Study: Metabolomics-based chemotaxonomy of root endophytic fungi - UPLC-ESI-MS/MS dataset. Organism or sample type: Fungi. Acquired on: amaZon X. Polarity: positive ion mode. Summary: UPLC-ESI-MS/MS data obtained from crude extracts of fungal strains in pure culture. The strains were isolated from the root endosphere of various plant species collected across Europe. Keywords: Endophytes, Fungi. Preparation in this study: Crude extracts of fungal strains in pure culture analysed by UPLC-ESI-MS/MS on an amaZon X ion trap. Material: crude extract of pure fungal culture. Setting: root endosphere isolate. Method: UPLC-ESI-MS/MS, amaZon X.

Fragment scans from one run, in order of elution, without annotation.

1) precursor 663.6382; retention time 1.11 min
288.0570=0.01;344.8987=0.04;378.9947=0.02;400.4330=0.01;435.0532=0.02;464.0849=0.04;481.7130=0.02;495.1163=0.23;496.1469=0.11;496.2795=0.04;504.0325=0.02;533.7100=0.02;551.2095=1.00;551.7343=0.02;552.2567=0.34;552.7806=0.02;607.3215=0.91;608.2681=0.26;626.4296=0.02;631.2567=0.02;645.0545=0.01;645.8690=0.02

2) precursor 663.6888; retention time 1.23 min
316.0843=0.05;333.9280=0.04;337.9907=0.04;495.1031=0.31;496.0817=0.32;496.2591=0.05;549.8057=0.05;551.1592=1.00;551.3054=0.15;552.2262=0.28;552.3799=0.05;586.5844=0.06;595.2435=0.05;601.9593=0.04;607.2867=0.99;608.3080=0.32;608.7858=0.04;616.9533=0.05;620.2112=0.04;629.2093=0.04;647.4729=0.04;649.2405=0.05

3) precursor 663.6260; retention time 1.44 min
334.0533=0.04;372.1447=0.03;439.1266=0.03;481.7722=0.03;495.1134=0.30;496.1483=0.25;551.2277=1.00;552.1986=0.42;552.8341=0.03;569.4620=0.03;587.9914=0.02;599.0847=0.03;600.1470=0.02;607.3096=0.79;608.2357=0.28;624.1779=0.04;629.9993=0.03;631.2091=0.02;644.1027=0.02;644.3079=0.03;646.1465=0.03;652.8971=0.04

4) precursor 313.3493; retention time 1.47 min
109.0515=0.71;111.0876=0.18;120.8962=0.14;123.1010=0.52;145.1155=0.22;164.9937=0.42;172.0221=0.19;179.0836=0.14;179.9906=0.48;187.0825=0.14;190.9904=0.14;215.9279=0.30;218.8345=0.36;238.9625=0.25;240.0047=1.00;240.2723=0.77;253.8652=0.57;257.0632=0.30;257.2078=0.14;266.9911=0.19;276.2091=0.36;285.1149=0.15

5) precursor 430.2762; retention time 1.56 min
267.9283=0.41;286.9310=0.31;308.9648=0.33;309.1337=0.38;309.9307=0.80;310.1411=0.47;311.0782=0.38;325.2723=0.33;384.1044=0.79;384.9267=0.49;386.0842=0.27;396.0219=0.35;400.2126=0.27;400.6784=0.27;402.0100=0.73;403.0530=1.00;403.4106=0.30;403.8023=0.52;404.1188=0.70;405.7910=0.61;411.9623=0.32;422.1256=0.98

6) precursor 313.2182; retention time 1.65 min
109.1156=0.35;112.0214=0.35;117.1469=0.55;121.0534=0.30;123.0589=0.10;137.0090=0.86;138.0205=0.13;145.0519=0.13;157.1154=0.45;173.0842=0.57;179.2094=0.47;191.0527=0.47;199.9279=0.23;237.0396=0.64;239.9411=0.53;240.1846=0.84;257.1703=1.00;282.8661=0.28;289.7716=0.32;293.8032=0.15;296.0795=0.30;306.3028=0.08

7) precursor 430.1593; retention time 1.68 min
225.8683=0.16;268.0265=0.19;296.0757=0.20;307.9597=0.21;310.0486=1.00;310.8419=0.20;332.3030=0.14;337.9656=0.39;338.1116=0.15;354.3043=0.21;384.0788=0.34;385.0025=0.40;386.8967=0.18;401.9242=0.27;402.6934=0.31;404.1171=0.17;404.4570=0.27;404.9594=0.35;405.7358=0.31;409.9807=0.20;412.8976=0.15;422.4765=0.15

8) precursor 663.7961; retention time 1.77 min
261.9594=0.03;381.1157=0.03;407.1480=0.03;455.9880=0.04;494.7134=0.03;495.0796=0.30;496.1577=0.21;523.8970=0.03;551.2172=0.79;552.2128=0.54;598.8970=0.03;600.0707=0.05;604.6160=0.02;606.5485=0.03;607.2992=1.00;607.7786=0.05;608.2739=0.24;608.4867=0.06;617.2990=0.03;639.0217=0.05;641.8970=0.04;652.5541=0.08

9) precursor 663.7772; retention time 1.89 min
452.9678=0.08;495.0898=0.35;495.3742=0.07;496.1337=0.17;543.9282=0.04;551.1669=0.86;551.4028=0.11;552.1968=0.27;554.1207=0.07;555.8030=0.05;556.0599=0.04;607.3179=1.00;607.8041=0.04;608.3013=0.33;608.4805=0.07;617.6174=0.06;628.3362=0.05;630.2104=0.04;644.9615=0.07;646.1780=0.05;647.2732=0.05;661.5529=0.06

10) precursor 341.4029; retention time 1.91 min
103.1132=0.29;123.0641=0.61;135.0521=0.19;149.0805=0.04;159.0219=0.54;183.0216=0.15;220.9588=0.20;226.8971=1.00;247.0843=0.46;249.1828=0.13;255.8866=0.03;285.1769=0.09;312.0982=0.62;321.8968=0.19;322.0921=0.13;325.9279=0.38

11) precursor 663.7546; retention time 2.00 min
369.7717=0.04;438.9752=0.06;464.9908=0.02;494.4023=0.03;495.1699=0.23;496.0173=0.15;496.2443=0.03;500.1790=0.05;530.1154=0.02;551.1802=0.89;552.1873=0.29;562.7411=0.03;562.9976=0.02;605.2723=0.02;605.8617=0.03;607.3151=1.00;608.0846=0.05;608.3474=0.22;617.3297=0.05;633.3344=0.03;639.8972=0.03;640.7715=0.02

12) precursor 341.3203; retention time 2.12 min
108.9865=0.47;111.1378=0.32;125.1154=0.20;153.0218=0.27;156.9901=0.30;191.7704=0.15;193.0533=0.92;200.9280=0.56;228.0219=0.24;247.2093=0.34;256.8639=0.12;266.9905=0.65;278.3326=0.12;284.0516=0.16;285.0906=1.00;304.2093=0.45;321.0218=0.10;321.7718=0.38;322.1184=0.46;322.9582=0.12;330.1441=0.80;339.0810=0.05

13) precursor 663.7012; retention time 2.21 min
320.0528=0.03;333.9914=0.06;360.7731=0.03;439.9934=0.04;495.1379=0.52;496.0758=0.17;496.4146=0.03;516.1167=0.04;522.0491=0.07;522.8727=0.04;551.2256=1.00;551.6385=0.07;552.2542=0.48;554.5551=0.03;589.2725=0.04;599.0957=0.06;606.0826=0.04;607.3263=0.94;608.1760=0.19;608.3300=0.06;615.0613=0.05;645.1329=0.11

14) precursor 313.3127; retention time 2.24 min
107.0828=0.09;109.1047=1.00;110.1023=0.12;128.0720=0.48;164.1142=0.10;165.0212=0.26;177.0487=0.05;183.9647=0.19;236.1468=0.22;238.2717=0.21;240.0408=0.29;257.0841=0.19;276.1100=0.06;281.2410=0.24;294.8656=0.45;295.2740=0.25;295.8650=0.20;296.3137=0.33

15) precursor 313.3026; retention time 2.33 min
106.8967=0.36;109.0219=0.33;113.0223=0.21;122.8659=0.25;123.1005=0.07;131.1456=0.14;144.9593=0.43;151.0219=0.18;172.1779=1.00;173.2088=0.20;174.8960=0.07;178.8645=0.10;184.0843=0.43;240.0267=0.34;255.1470=0.42;257.1416=0.07;262.1237=0.21;288.9281=0.17;294.9911=0.26

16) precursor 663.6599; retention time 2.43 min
333.9591=0.03;337.9594=0.07;398.1479=0.04;452.0843=0.03;495.1247=0.28;496.2140=0.16;504.5782=0.04;551.2458=0.57;551.3979=0.07;551.8063=0.04;552.2125=0.33;554.2717=0.03;560.0543=0.04;600.0842=0.04;601.1643=0.05;607.3075=1.00;608.2902=0.22;615.2526=0.03;628.8030=0.03;629.0590=0.03;630.9906=0.06;637.2719=0.04

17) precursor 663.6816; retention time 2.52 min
248.9596=0.05;417.0775=0.05;438.6785=0.06;495.2050=0.22;496.1389=0.10;551.1938=1.00;552.1733=0.27;552.3164=0.05;588.1880=0.07;592.9935=0.04;601.8031=0.04;604.8342=0.05;605.7756=0.04;607.3491=0.90;608.2661=0.47;615.9596=0.04;626.9904=0.07;629.0218=0.05;634.0219=0.08;638.9608=0.06;643.6166=0.04;646.0151=0.07

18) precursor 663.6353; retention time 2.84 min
320.8034=0.03;334.9910=0.03;347.3967=0.04;440.2094=0.04;486.9288=0.06;495.0952=0.46;496.1274=0.31;515.2719=0.04;551.1904=1.00;552.2211=0.37;553.1203=0.03;598.2513=0.05;606.6780=0.05;607.0599=0.22;607.3345=0.95;608.3384=0.34;617.0298=0.05;631.2980=0.04;634.6780=0.07;640.2380=0.05;647.5369=0.05;654.3653=0.05

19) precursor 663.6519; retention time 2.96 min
451.9907=0.08;495.1179=0.36;496.0897=0.15;551.1949=0.96;552.1085=0.21;552.3302=0.09;554.0627=0.04;569.1467=0.06;570.0529=0.04;598.9382=0.04;600.1833=0.04;605.0536=0.04;607.3016=1.00;608.3630=0.28;618.0379=0.08;624.3099=0.04;629.0842=0.04;632.7410=0.04;634.2093=0.05;638.5233=0.12;643.1967=0.09;643.7670=0.06

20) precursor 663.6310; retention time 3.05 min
400.0851=0.06;419.9618=0.05;484.8698=0.05;495.0994=0.28;495.9394=0.04;496.2193=0.12;510.7721=0.06;551.1970=0.72;552.2234=0.25;552.5746=0.06;554.2134=0.06;575.1470=0.07;582.3098=0.05;604.9644=0.05;605.2247=0.04;607.3029=1.00;608.3260=0.21;610.1236=0.07;617.1492=0.04;626.3033=0.06;630.9913=0.09;644.1264=0.04

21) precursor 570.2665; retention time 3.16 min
343.8140=0.09;418.9085=0.10;444.9102=0.13;460.9708=0.10;461.8839=0.14;462.9189=1.00;463.9187=0.18;489.8527=0.13;490.8358=0.05;505.9061=0.18;506.9477=0.16;507.8702=0.90;508.8982=0.20;531.9084=0.05;533.9166=0.51;534.9189=0.12;549.9236=0.09;550.9120=0.08;551.4135=0.07;551.8968=0.82;552.4102=0.06;552.9349=0.14

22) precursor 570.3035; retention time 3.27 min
444.9443=0.05;460.9201=0.05;461.8496=0.04;462.9604=0.28;463.8940=0.04;488.8379=0.13;489.7712=0.05;505.9078=0.11;506.8502=0.05;507.2725=0.06;507.9092=0.51;508.8264=0.08;522.8953=0.04;523.8149=0.05;531.9219=0.06;533.9070=0.57;534.9432=0.19;549.9429=0.10;550.9435=0.14;551.9148=1.00;552.3569=0.07;552.9009=0.31

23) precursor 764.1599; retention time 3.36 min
502.0719=0.04;519.9769=0.10;535.9589=0.07;536.2605=0.02;537.0157=0.06;537.5136=0.04;537.9801=1.00;538.1688=0.08;538.5224=0.04;539.0037=0.07;554.0073=0.13;563.7762=0.03;620.4104=0.02;620.8070=0.04;621.0752=0.06;621.2405=0.03;621.5206=0.05;648.4280=0.03;700.1646=0.02;718.1341=0.03;744.1870=0.03;744.9856=0.05

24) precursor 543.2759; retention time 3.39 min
317.1910=0.07;317.9101=0.04;428.4280=0.08;431.7429=0.05;436.9249=0.06;461.8264=0.09;462.8526=0.06;478.9804=0.06;479.9072=0.11;495.8534=0.09;496.8147=0.11;497.9728=0.06;504.9276=0.06;505.8437=0.15;506.9142=0.49;507.8797=0.21;517.5844=0.08;523.0237=0.14;523.8537=0.24;524.8932=1.00;525.4799=0.05;525.9430=0.40

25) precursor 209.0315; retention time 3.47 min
127.0108=0.07;149.0236=0.81;166.9333=1.00;167.2728=0.63

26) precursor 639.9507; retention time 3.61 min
208.9247=0.45;308.8685=0.50;353.9290=0.38;373.8427=0.40;412.3971=0.34;413.7716=0.46;524.9031=0.36;559.8796=0.62;562.1699=0.68;565.9908=0.59;576.2748=0.60;580.0219=0.50;594.6798=0.41;601.9559=0.37;603.7628=0.56;604.0562=0.46;604.9734=0.42;611.4908=1.00;615.4619=0.39;620.3553=0.90;623.0842=0.53;630.9921=0.49

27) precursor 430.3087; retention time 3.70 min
154.9905=0.36;192.9593=0.27;199.0735=0.23;223.0531=0.73;251.9279=0.41;253.7415=0.25;267.0456=0.93;268.0107=0.31;289.0541=0.56;309.9715=0.81;329.2408=0.41;338.9594=0.28;348.1159=0.35;370.3502=0.35;383.8628=0.60;389.9292=0.49;395.9594=0.26;403.2301=0.67;405.3551=1.00;411.0304=0.38;412.7415=0.43;413.0725=0.66

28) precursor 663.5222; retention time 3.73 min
277.9281=0.04;442.4656=0.05;495.1104=0.45;496.1235=0.11;496.2963=0.04;522.3912=0.04;531.6810=0.06;535.9333=0.04;551.2375=1.00;552.1654=0.33;601.1896=0.04;607.3440=0.58;608.3223=0.18;625.9565=0.05;626.0907=0.04;631.0167=0.04;638.0532=0.05;642.8662=0.05;643.9509=0.05;644.1629=0.06;656.8968=0.04;660.2106=0.07

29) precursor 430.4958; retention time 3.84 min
174.8969=0.16;198.9281=0.23;218.9785=0.15;233.9280=0.23;239.9621=0.15;268.0218=0.18;300.9591=0.18;306.9734=0.17;310.0222=1.00;334.8967=0.19;343.0220=0.16;350.0532=0.17;358.9280=0.25;365.9283=0.21;369.8873=0.17;386.0301=0.26;395.0318=0.16;398.1783=0.15;410.1103=0.24;412.1090=0.17;415.1155=0.17;428.0692=0.17

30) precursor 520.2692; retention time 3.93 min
238.8968=0.11;291.8967=0.10;313.1779=0.06;319.9282=0.07;388.9958=0.06;412.7716=0.06;460.0880=0.14;461.0219=0.09;464.2425=0.06;464.9087=0.15;465.1628=0.09;472.8274=0.22;473.2426=0.06;479.3418=0.08;483.9412=0.06;500.0347=0.29;500.2240=0.21;500.9985=0.06;501.9613=0.08;503.1385=1.00;504.1366=0.18;510.6159=0.09

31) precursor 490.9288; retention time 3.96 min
249.0220=0.40;263.0353=0.23;294.8745=0.23;302.9648=0.20;335.8656=0.21;336.8351=0.23;366.9904=0.26;383.0855=0.29;395.9910=0.18;400.9737=0.96;418.9702=0.44;419.9434=0.18;423.7407=0.31;428.9351=0.24;441.0249=0.33;442.2427=0.20;447.0315=0.25;454.1269=0.28;471.0652=1.00;471.7725=0.21;472.0538=0.27;472.9200=0.61

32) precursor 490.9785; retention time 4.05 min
181.0531=0.14;196.9047=0.14;297.1154=0.13;300.3031=0.19;337.8967=0.11;347.2719=0.13;355.8958=0.16;376.9055=0.23;400.8763=0.12;402.9594=0.14;411.6786=0.13;415.1469=0.19;418.8256=0.14;425.9280=0.13;441.0219=0.15;444.1043=0.11;445.8885=0.10;461.0340=0.13;471.0620=0.22;472.0506=0.16;473.0784=1.00;474.0120=0.34

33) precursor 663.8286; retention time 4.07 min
407.9600=0.04;421.4122=0.07;495.1966=0.36;496.1042=0.24;513.4591=0.04;544.0529=0.05;551.2155=0.85;551.8811=0.06;552.2560=0.36;554.2000=0.04;599.9283=0.10;607.3252=1.00;608.0966=0.06;608.4360=0.30;617.2988=0.06;625.7811=0.04;631.9902=0.04;633.4905=0.05;641.6472=0.05;644.1400=0.09;644.3192=0.08;646.0635=0.06

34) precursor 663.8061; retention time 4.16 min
426.5134=0.06;437.9395=0.10;462.0848=0.08;490.2221=0.06;495.0758=0.18;496.1053=0.17;510.0451=0.09;518.9596=0.06;551.2487=1.00;552.2030=0.54;599.0220=0.05;600.0482=0.14;606.8708=0.08;607.3220=0.87;608.2378=0.38;608.7991=0.06;631.9903=0.06;636.0850=0.08;637.1480=0.07;645.0549=0.05;645.8640=0.14;653.1469=0.13

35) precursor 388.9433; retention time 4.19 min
144.1781=0.10;221.0839=0.09;228.9280=0.11;236.9906=0.16;240.2113=0.09;268.9590=0.08;280.8966=0.14;288.9279=0.07;324.0839=0.10;325.0528=0.10;332.9594=0.14;342.8967=0.10;344.8969=0.08;346.1154=0.15;347.1844=0.26;353.0219=0.23;356.8342=0.19;368.9889=0.24;369.8342=0.08;370.8748=1.00;371.7713=0.10;387.2401=0.11

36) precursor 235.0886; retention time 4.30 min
135.0842=1.00;214.9905=0.84

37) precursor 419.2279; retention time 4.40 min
175.1044=0.08;239.0351=0.10;243.0495=0.11;255.0419=0.12;273.0026=0.20;307.0402=0.11;323.0384=0.08;329.0847=0.10;347.0864=0.17;353.0505=0.18;365.0431=0.54;366.1048=0.11;371.0682=0.95;372.0577=0.29;383.0550=1.00;384.0758=0.26;389.0820=0.90;390.0177=0.19;390.1893=0.08;399.1882=0.15;401.0579=0.88;402.1420=0.15

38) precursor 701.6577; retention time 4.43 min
262.9230=0.33;362.1657=0.14;363.0267=0.09;403.0129=0.07;457.1705=0.08;458.0561=0.09;459.0886=1.00;460.1115=0.17;475.1930=0.30;489.1794=0.11;505.0591=0.17;570.3103=0.09;571.4572=0.08;588.3860=0.23;589.2369=0.09;654.2863=0.10;664.0612=0.10;681.2339=0.12;682.2723=0.11;683.4548=0.69;684.4333=0.22;685.3508=0.12

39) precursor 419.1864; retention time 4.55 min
265.0145=0.12;274.9503=0.16;282.9960=0.13;294.9741=0.13;307.0357=0.16;309.0675=0.14;331.1081=0.14;347.0408=0.14;353.1336=0.27;365.0852=0.37;371.0844=0.49;372.0835=0.15;381.0988=0.30;383.0826=0.75;384.0568=0.29;387.2097=0.17;389.0275=0.31;390.0657=0.22;399.0349=0.70;399.8983=0.15;401.0610=1.00;402.0744=0.21

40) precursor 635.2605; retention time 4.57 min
324.8756=0.11;328.8600=0.07;342.8430=0.19;346.8565=0.27;356.8799=0.43;357.8430=0.05;360.8858=0.18;361.9208=0.06;382.8601=0.18;383.8508=0.05;414.8533=0.09;476.9329=0.05;526.8732=0.07;558.9624=0.09;570.9076=0.32;571.8807=0.07;584.9452=0.25;602.9668=1.00;603.9479=0.37;616.9882=0.50;617.9559=0.12;623.9615=0.05

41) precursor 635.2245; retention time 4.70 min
277.9287=0.21;408.9165=0.19;411.0013=0.20;414.8342=0.23;457.8461=0.23;461.0355=0.23;480.9676=0.27;487.9397=0.25;503.1753=0.31;556.9268=0.20;585.0135=0.24;586.8559=0.23;587.1762=0.29;588.1083=0.22;595.6165=0.25;597.0238=0.31;602.8923=1.00;604.0089=0.50;604.8563=0.16;614.8868=0.22;616.1378=0.21;618.1514=0.26

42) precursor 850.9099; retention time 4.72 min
364.0920=0.02;378.2883=0.05;396.1173=0.23;397.1095=0.08;459.9602=0.03;599.1166=0.03;611.6179=0.02;626.6769=0.02;640.0357=0.02;670.4594=0.03;704.3987=1.00;704.7767=0.02;705.3883=0.38;705.6479=0.03;706.3947=0.10;728.5850=0.02;772.3508=0.03;785.7719=0.02;801.3389=0.03;804.3043=0.04;830.4297=0.02;832.0283=0.04

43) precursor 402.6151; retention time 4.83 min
223.9905=0.07;235.0470=0.06;240.9839=0.19;242.0747=0.08;256.9428=0.10;259.0156=0.23;271.0389=0.21;275.1221=0.07;277.0043=0.20;282.9636=0.11;291.0327=0.12;309.0674=0.06;321.1898=0.12;339.0548=0.08;357.0880=0.12;365.0709=0.21;367.0417=0.42;367.1810=0.08;383.0743=0.56;384.0511=0.16;385.1119=1.00;386.0989=0.06

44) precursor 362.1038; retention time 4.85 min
149.1877=0.03;212.1345=0.12;224.1612=0.07;230.1321=0.25;231.1314=0.06;242.1923=0.14;264.1632=0.14;265.2539=0.04;270.0964=0.04;282.1503=0.85;283.1567=0.17;290.1216=0.06;291.2477=0.05;300.1470=0.13;301.1389=0.04;308.1722=0.81;309.1487=0.21;326.1584=1.00;327.1320=0.17;342.1740=0.03;344.1379=0.91;345.1419=0.14

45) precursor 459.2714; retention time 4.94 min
206.9295=0.07;231.1432=0.08;235.9296=0.12;273.9266=0.16;303.9594=0.08;321.0533=0.09;330.9282=0.07;346.9311=0.07;383.0910=0.08;386.9471=0.11;394.0709=0.07;409.0453=0.13;411.0716=1.00;412.0457=0.23;418.0513=0.08;427.0519=0.28;428.9523=0.08;439.0255=0.14;440.0240=0.09;440.9756=0.23;442.0729=0.11;448.3969=0.07

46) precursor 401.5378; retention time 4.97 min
234.9984=0.08;239.1043=0.13;245.0369=0.08;257.0481=0.18;259.0361=0.08;265.1516=0.09;280.9829=0.09;287.0263=0.09;288.9967=0.10;293.0159=0.12;307.0465=0.08;328.9867=0.15;347.1044=0.09;348.1115=0.08;353.0389=0.16;355.0422=0.09;365.0701=0.38;366.0534=0.14;370.7810=0.26;371.0709=0.13;383.0707=1.00;384.0825=0.18

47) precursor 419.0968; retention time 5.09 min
203.0721=0.28;241.0440=0.26;257.0191=0.32;293.0616=0.27;311.1107=0.20;329.0097=0.22;335.0548=0.37;337.0494=0.18;346.9624=0.36;353.0812=0.24;363.0081=0.19;364.9847=0.19;369.0447=0.25;371.0700=0.22;381.1190=0.64;382.0921=0.22;383.1114=0.68;389.1078=0.58;399.0533=1.00;400.0857=0.47;401.0893=0.80;402.0612=0.25

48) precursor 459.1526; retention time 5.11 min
160.0218=0.15;235.8658=0.17;272.9547=0.14;297.1468=0.17;299.0843=0.21;329.0225=0.11;338.1793=0.19;344.9120=0.13;353.0289=0.12;368.8951=0.11;396.9914=0.14;397.8508=0.19;409.0291=0.60;411.0370=0.47;411.9513=0.37;426.9760=0.23;427.8995=0.15;432.0262=0.23;439.0461=1.00;440.1020=0.63;441.0084=0.62;442.0055=0.23

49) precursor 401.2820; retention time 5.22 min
195.0123=0.04;223.0252=0.06;225.0081=0.04;241.0663=0.07;261.0684=0.05;263.1673=0.05;267.0139=0.05;291.0032=0.07;293.0121=0.04;337.0977=0.07;347.0976=0.05;348.0873=0.05;353.0515=0.11;354.0493=0.10;355.1125=0.05;365.0347=0.27;366.1207=0.14;371.0861=0.11;381.0362=0.10;382.0654=0.05;383.0686=1.00;384.0824=0.54

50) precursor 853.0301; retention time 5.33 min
366.1079=0.01;380.2059=0.02;398.2182=0.23;399.1809=0.07;560.2542=0.06;706.4450=1.00;707.4006=0.42;708.3974=0.10

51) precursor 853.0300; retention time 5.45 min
380.1739=0.04;398.1565=0.23;399.1946=0.06;560.3793=0.02;561.4135=0.01;704.4428=0.02;706.4433=1.00;707.4073=0.42;708.3727=0.10;850.4283=0.01

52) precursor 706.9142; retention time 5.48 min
380.2238=0.15;398.1742=0.57;399.1757=0.08;401.0383=0.05;423.9119=0.07;457.1105=0.05;459.1723=0.07;560.3438=1.00;561.3245=0.27;581.1139=0.06;626.6790=0.08;628.1588=0.05;658.2365=0.11;659.0792=0.09;673.1784=0.06;674.8915=0.07;677.1676=0.05;686.9933=0.09;687.2491=0.15;687.9790=0.07;688.2108=0.16;688.4884=0.07

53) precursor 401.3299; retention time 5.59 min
203.0400=0.10;212.9887=0.08;227.0680=0.11;239.0174=0.09;240.9863=0.08;258.9362=0.07;273.0884=0.09;285.0945=0.07;287.0804=0.09;290.9943=0.09;337.1885=0.09;339.0654=0.07;347.0351=0.11;348.1378=0.13;353.0840=0.10;365.1048=0.40;366.1272=0.40;371.1024=0.65;372.0808=0.11;381.0429=0.14;383.0692=1.00;384.0719=0.45

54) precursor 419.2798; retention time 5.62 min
197.0827=0.05;225.0403=0.07;241.0164=0.08;243.0432=0.08;245.0228=0.07;257.0502=0.06;259.0309=0.06;267.0668=0.06;277.0681=0.06;313.0684=0.08;347.0681=0.11;353.0228=0.07;365.0735=0.31;366.0523=0.07;371.0680=0.14;383.0338=0.71;384.0640=0.13;389.0354=0.08;399.0352=0.19;400.0934=0.06;401.0810=1.00;402.0282=0.10

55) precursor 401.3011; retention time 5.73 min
223.0692=0.06;225.1382=0.04;237.0445=0.05;241.0175=0.09;243.1115=0.04;255.0684=0.08;257.0824=0.08;258.9947=0.08;267.0663=0.05;269.0833=0.05;294.9858=0.08;347.0804=0.06;353.0376=0.13;355.1245=0.06;363.1342=0.06;365.0658=0.32;366.0941=0.11;371.0572=0.13;381.0906=0.23;382.1036=0.12;383.0638=1.00;384.0449=0.27

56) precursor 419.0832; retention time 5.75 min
223.0553=0.06;241.0962=0.13;243.0352=0.06;249.0258=0.06;255.0615=0.07;257.0574=0.10;267.0616=0.07;295.0500=0.06;313.0728=0.07;331.0566=0.09;347.1465=0.07;353.1589=0.07;365.0537=0.22;371.0835=0.10;380.9858=0.07;383.0470=0.72;384.0638=0.14;389.0748=0.11;399.0624=0.44;400.0369=0.11;401.0694=1.00;402.0592=0.11

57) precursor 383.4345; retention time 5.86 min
223.0690=0.11;225.0164=0.10;227.0667=0.11;237.0417=0.09;238.9762=0.24;241.1423=0.10;251.0719=0.10;253.0511=0.09;257.0484=0.10;265.0587=0.15;267.0512=0.14;291.0242=0.09;293.1032=0.10;305.0433=0.13;307.0646=0.15;323.0774=0.18;325.1411=0.11;335.0441=0.09;347.0654=0.24;353.0333=0.17;365.0669=1.00;366.0953=0.26

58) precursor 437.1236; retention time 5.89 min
225.0848=0.08;239.0103=0.10;243.0907=0.12;255.0373=0.06;261.0513=0.17;265.0594=0.07;267.0266=0.11;275.0878=0.10;279.0989=0.14;305.0184=0.07;313.0269=0.06;330.9846=0.07;347.0667=0.13;365.1398=0.10;366.1062=0.08;383.0307=0.32;384.0789=0.09;401.0789=0.45;402.0597=0.11;417.0699=0.24;419.0354=1.00;420.0745=0.11

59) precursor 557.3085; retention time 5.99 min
469.9209=0.01;484.9591=0.01;496.8606=0.07;497.8653=0.03;498.8489=0.02;510.9250=0.02;512.9155=0.02;523.9307=0.02;524.9410=1.00;525.9008=0.72;526.8904=0.23;527.9609=0.03;528.9359=0.13;529.9272=0.06;538.0236=0.01;538.9275=0.36;539.9457=0.13;540.8956=0.03;541.9035=0.95;542.9176=0.39;543.9027=0.05

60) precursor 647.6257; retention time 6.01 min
500.2417=0.06;501.1417=0.04;506.1713=0.04;516.1735=0.04;534.1849=0.03;557.2338=0.22;558.2809=0.11;575.3289=0.11;583.2765=0.04;585.2445=0.16;586.2640=0.05;601.3113=0.18;602.4026=0.04;603.2892=1.00;604.2559=0.23;605.3280=0.08;611.2268=0.06;619.3632=0.15;620.2744=0.05;629.3203=0.73;630.2600=0.25;631.2766=0.04
